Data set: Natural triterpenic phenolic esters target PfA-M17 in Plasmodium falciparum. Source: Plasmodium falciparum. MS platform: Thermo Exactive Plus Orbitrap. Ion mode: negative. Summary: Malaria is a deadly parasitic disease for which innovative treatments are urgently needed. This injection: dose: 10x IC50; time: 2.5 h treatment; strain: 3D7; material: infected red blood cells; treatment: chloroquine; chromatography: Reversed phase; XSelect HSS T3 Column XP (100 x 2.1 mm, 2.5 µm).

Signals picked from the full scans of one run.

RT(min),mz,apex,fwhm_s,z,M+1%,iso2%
13.31,112.985,4.6e5,12,-,-,-
13.35,191.087,5.4e5,3,-,-,-
13.35,230.138,4.3e5,78,-,-,-
13.36,289.220,9.4e5,18,1,6,-
13.36,219.086,8.0e5,15,-,-,-
13.37,191.087,6.7e5,5,-,-,-
13.38,191.095,8.1e5,10,-,-,-
13.39,191.087,1.0e6,7,1,9,-
13.40,272.222,5.2e5,28,-,-,-
13.42,383.190,3.2e5,8,1,20,-
13.43,129.019,2.8e6,7,1,6,-
13.43,273.094,4.7e5,10,-,-,-
13.44,145.050,1.4e6,7,1,8,-
13.45,187.097,1.3e6,7,1,12,-
13.46,299.232,8.9e5,28,-,-,-
13.48,219.122,4.1e5,51,-,-,-
13.50,187.060,3.1e5,18,-,-,-
13.52,131.071,1.2e6,16,-,-,-
13.52,243.122,6.5e5,11,-,-,-
13.52,185.081,5.1e5,15,-,-,-
13.52,290.167,3.9e5,24,-,-,-
13.53,317.195,4.5e5,22,1,19,-
13.53,144.102,4.0e5,32,-,-,-
13.54,268.131,3.2e5,33,-,-,-
13.55,286.164,9.4e5,23,-,-,-
13.55,157.086,7.9e5,79,-,-,-
13.55,302.196,7.1e5,49,-,-,-
13.55,275.149,5.7e5,142,-,-,-
13.56,141.016,3.6e6,7,-,-,-
13.56,289.164,2.7e6,24,-,-,-
13.56,328.248,1.3e6,9,1,18,-
13.56,158.081,9.7e5,13,1,7,-
13.56,292.175,8.9e5,29,-,-,-
13.56,268.227,7.2e5,9,1,16,-
13.56,299.269,5.2e5,12,1,22,-
13.56,229.143,3.3e5,25,-,-,-
13.57,288.180,1.2e6,79,-,-,-
13.57,359.290,5.8e5,14,-,-,-
13.58,210.149,8.5e5,42,-,-,-
13.58,143.034,6.0e5,6,-,-,-
